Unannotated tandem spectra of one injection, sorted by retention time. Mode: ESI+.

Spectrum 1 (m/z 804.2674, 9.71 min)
Top (over 60%) at m/z 800.607	801.611.
High (25 to 60%) at m/z 802.615.
Mid (5 to 25%) at m/z 104.077	541.120	467.098	132.076	184.053	359.050	468.103	105.081.
Low (up to 5%) at m/z 542.120	355.058	133.078	544.113.

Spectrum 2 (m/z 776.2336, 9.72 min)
Top (over 60%) at m/z 355.061	184.053.
High (25 to 60%) at m/z 356.061	299.049	371.094	359.019	284.996	223.047.
Mid (5 to 25%) at m/z 429.085	357.060	360.020	281.037	341.009	297.068	225.026	430.083	372.092	373.077	167.034	774.644	266.986	224.046	149.020	431.081	300.049	445.116	503.107	361.013	358.059	342.010	447.107	285.993.
Low (up to 5%) at m/z 415.026	301.048	73.012	185.056.

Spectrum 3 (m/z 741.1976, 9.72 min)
Top (over 60%) at m/z 299.051.
High (25 to 60%) at m/z 281.038	359.020	149.021	167.033	300.051.
Mid (5 to 25%) at m/z 415.029	239.078	225.026	184.053	355.062	147.042	416.031	344.965	301.048	360.017	341.006	282.040	429.079	221.068	283.037	284.995	356.063	361.016	73.012	208.997	346.964	417.034	418.033	226.028	184.869	343.003	345.964	207.018	150.019	342.010.

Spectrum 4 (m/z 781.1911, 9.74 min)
Top (over 60%) at m/z 781.191.
Mid (5 to 25%) at m/z 357.055.
Low (up to 5%) at m/z 431.086	284.798	355.063	300.049	361.010	299.053	184.054	447.280	360.018	356.065	223.045	321.310	226.941	565.547	107.938	358.061	339.177	373.095	282.045	383.351	297.072	146.956	372.094	777.655	451.247	723.534	416.027	778.584	167.033	196.054	301.056	369.348	778.687.

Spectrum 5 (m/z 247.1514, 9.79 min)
Top (over 60%) at m/z 124.060.
High (25 to 60%) at m/z 148.062.
Mid (5 to 25%) at m/z 125.062	165.090	245.136	83.029	149.068	116.941	212.861.
Low (up to 5%) at m/z 126.066	150.942	228.223.

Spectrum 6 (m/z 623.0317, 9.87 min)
Top (over 60%) at m/z 623.032	540.004.
High (25 to 60%) at m/z 558.015	477.985.
Mid (5 to 25%) at m/z 393.964	475.990	455.982	415.965	413.970	331.944	541.008	351.951	289.930.
Low (up to 5%) at m/z 457.978	269.923	290.916	478.985	353.947	333.939	395.959.

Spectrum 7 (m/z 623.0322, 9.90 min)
Top (over 60%) at m/z 623.032	540.004.
High (25 to 60%) at m/z 477.986	558.016.
Mid (5 to 25%) at m/z 475.989	455.983	393.963	413.971	331.944	415.967	541.006	351.950	457.978	289.929	353.948.
Low (up to 5%) at m/z 287.937	478.985	373.955	269.922	290.916.

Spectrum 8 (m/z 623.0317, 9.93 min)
Top (over 60%) at m/z 623.033	540.004.
High (25 to 60%) at m/z 477.986	558.016.
Mid (5 to 25%) at m/z 393.963	475.988	455.983	413.971	415.965	331.943	541.007	351.950	289.930	457.979.
Low (up to 5%) at m/z 269.923	373.956	287.934	559.017	478.987	125.964.

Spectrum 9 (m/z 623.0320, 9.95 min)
Top (over 60%) at m/z 623.031	540.004.
High (25 to 60%) at m/z 477.984	558.015.
Mid (5 to 25%) at m/z 393.964	475.989	455.983	415.967	413.969	331.943	541.007	351.951	353.947	289.931.
Low (up to 5%) at m/z 457.981	395.959	329.948	478.987	269.924.

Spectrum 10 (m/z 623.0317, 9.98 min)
Top (over 60%) at m/z 623.032	540.004.
High (25 to 60%) at m/z 477.986	558.015.
Mid (5 to 25%) at m/z 475.989	393.965	455.982	415.968	413.970	331.943	541.007	351.952	289.930	457.979.
Low (up to 5%) at m/z 353.947	287.935	373.957	290.915	269.923.

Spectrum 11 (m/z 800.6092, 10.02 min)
Top (over 60%) at m/z 800.606.
High (25 to 60%) at m/z 184.052.
Mid (5 to 25%) at m/z 104.078	797.645	132.075	185.055	798.648	158.939.
Low (up to 5%) at m/z 284.797	216.903	297.118	251.106	98.953	738.552	341.191	295.133	201.148	451.933	472.352	521.091	352.790	399.280	701.618	797.541.

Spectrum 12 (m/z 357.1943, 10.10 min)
Top (over 60%) at m/z 357.194	355.178	355.205.
High (25 to 60%) at m/z 184.871.
Mid (5 to 25%) at m/z 355.272	185.869	107.054	339.182	297.119	147.055	137.076	91.022.

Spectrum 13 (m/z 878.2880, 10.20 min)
Top (over 60%) at m/z 541.119.
High (25 to 60%) at m/z 542.119	359.048	433.071	467.103	543.113.
Mid (5 to 25%) at m/z 468.098	469.095	615.143	434.069	435.070	207.981	360.051	616.150	355.064	617.136	356.059	544.117	300.043	876.628	371.090	211.006	226.934	299.046	876.177	297.072.
Low (up to 5%) at m/z 149.019	470.096	361.055	437.068	875.655.

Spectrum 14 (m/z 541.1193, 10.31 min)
Top (over 60%) at m/z 541.118.
Low (up to 5%) at m/z 301.044	282.268	299.048	264.252	283.270	283.035	300.052	539.285	347.963	417.033	361.013	303.051	149.021	302.045	328.949	539.242	419.018	300.312	271.141	281.038	150.021	151.021	281.282	158.941	311.282	346.956	497.271	237.107	221.069	298.072	226.030	169.035	421.190	479.256	371.210.

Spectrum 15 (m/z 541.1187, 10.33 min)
Top (over 60%) at m/z 541.119.
Mid (5 to 25%) at m/z 301.050.
Low (up to 5%) at m/z 299.048	283.034	300.051	167.035	281.037	417.028	282.038	346.966	168.034	149.021	147.041	302.051	223.065	283.272	169.032	241.076	303.043	284.042	282.269	344.969	418.032	361.015	499.272	285.020	181.063	150.023	204.041	209.059	419.024	227.025	90.944	151.018	347.963	300.304.

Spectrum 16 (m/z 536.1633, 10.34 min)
Top (over 60%) at m/z 299.050.
High (25 to 60%) at m/z 281.038	149.020	300.051.
Mid (5 to 25%) at m/z 167.033	415.029	344.967	301.047	359.021	147.042	282.039	225.028	416.033	239.079	223.046	282.267	283.035	341.008	73.012	326.955	417.029	221.067	345.967.
Low (up to 5%) at m/z 150.022	240.079	503.105.

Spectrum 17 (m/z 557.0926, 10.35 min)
Top (over 60%) at m/z 282.267.
High (25 to 60%) at m/z 557.090	254.231	237.089	389.184	284.801	216.903	266.269	554.315	132.960	389.225	90.945	328.131	295.142	123.014	299.050	158.942	555.264	204.042.

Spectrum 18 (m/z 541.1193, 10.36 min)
Top (over 60%) at m/z 541.119.
Mid (5 to 25%) at m/z 301.050	149.021	299.050.
Low (up to 5%) at m/z 281.037	539.266	264.254	283.269	302.047	300.305	282.265	123.016	167.035	209.062	373.196	284.041	295.140	299.299	282.041	346.962	303.041	300.048	499.272	278.132	397.136	147.041	282.294	170.945	500.275	538.543	357.053	483.280	223.079	311.280	168.033	467.259.

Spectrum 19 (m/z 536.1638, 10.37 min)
Top (over 60%) at m/z 299.049	282.266.
High (25 to 60%) at m/z 281.038.
Mid (5 to 25%) at m/z 300.051	149.020	415.038	301.050	167.033	281.278	264.256	282.038	299.294	344.967	147.042	533.493	300.313	73.012	533.366	107.938	416.037	283.267	359.029	326.951	239.077	363.779	323.138	363.165	151.017	177.070	533.303	469.205	223.041	225.022	221.061	371.170	475.365.

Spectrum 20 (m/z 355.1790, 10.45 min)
Top (over 60%) at m/z 355.180.
Mid (5 to 25%) at m/z 353.188	200.177	184.872	91.025.
Low (up to 5%) at m/z 295.102	265.127	175.091	181.062.

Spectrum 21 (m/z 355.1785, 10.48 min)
Top (over 60%) at m/z 355.181.
Mid (5 to 25%) at m/z 353.166	295.102	184.871	80.913	287.076	197.095.

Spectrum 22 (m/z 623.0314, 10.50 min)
Top (over 60%) at m/z 623.032	540.005.
High (25 to 60%) at m/z 477.985	558.013.
Mid (5 to 25%) at m/z 475.989	455.983	393.963	413.970	541.004	415.966	331.943	351.950	289.930	457.980.
Low (up to 5%) at m/z 291.926	395.958	353.945	287.931	290.913	478.982	333.937.

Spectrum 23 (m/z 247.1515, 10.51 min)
Top (over 60%) at m/z 124.060.
Mid (5 to 25%) at m/z 135.944	165.092	148.064	118.947	125.062.

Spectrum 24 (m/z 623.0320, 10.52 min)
Top (over 60%) at m/z 623.032	540.005.
High (25 to 60%) at m/z 477.986.
Mid (5 to 25%) at m/z 558.015	393.963	455.982	475.988	413.970	415.969	541.009	331.943	457.976	351.951	333.940.
Low (up to 5%) at m/z 289.930	353.945	329.951	373.957	619.527	269.925.

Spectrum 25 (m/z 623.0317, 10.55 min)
Top (over 60%) at m/z 623.032	540.005.
High (25 to 60%) at m/z 477.985	558.015.
Mid (5 to 25%) at m/z 393.963	455.982	475.987	413.971	415.967	331.944	541.007	351.951	289.932	457.978.
Low (up to 5%) at m/z 395.959	391.970	311.938	287.937	309.941.

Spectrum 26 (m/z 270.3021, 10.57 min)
Top (over 60%) at m/z 270.302	186.201.
Mid (5 to 25%) at m/z 226.237	69.035	114.098	268.252	143.059	83.054.
Low (up to 5%) at m/z 187.205	100.081	204.052	189.100	230.121.

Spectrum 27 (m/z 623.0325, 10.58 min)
Top (over 60%) at m/z 623.032	540.004.
High (25 to 60%) at m/z 477.986	558.015.
Mid (5 to 25%) at m/z 393.963	475.992	455.984	541.005	413.968	415.966	331.945	395.959	478.982	457.978.
Low (up to 5%) at m/z 351.949	619.525	353.946	269.921.

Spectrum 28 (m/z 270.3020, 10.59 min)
Top (over 60%) at m/z 270.304.
High (25 to 60%) at m/z 186.202.
Mid (5 to 25%) at m/z 226.236	204.043.
Low (up to 5%) at m/z 268.249	102.098	230.123	156.149	227.242	153.149.

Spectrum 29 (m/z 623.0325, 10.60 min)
Top (over 60%) at m/z 623.033	540.004.
High (25 to 60%) at m/z 477.985.
Mid (5 to 25%) at m/z 558.016	475.989	393.966	413.971	455.984	415.967	541.006	351.952	331.943	457.980	289.930	353.946.
Low (up to 5%) at m/z 125.965	559.015	620.525.

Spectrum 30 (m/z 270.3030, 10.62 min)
Top (over 60%) at m/z 270.302.
High (25 to 60%) at m/z 186.202.
Mid (5 to 25%) at m/z 226.235	268.251	97.070	148.064.
Low (up to 5%) at m/z 187.204	128.118	166.964	125.103	204.041	102.098.

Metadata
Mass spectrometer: maXis
This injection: run type: blank; method: C18 reverse phase, ESI positive, maXis
Title: Sarcophyton coral samples from Palau
Repository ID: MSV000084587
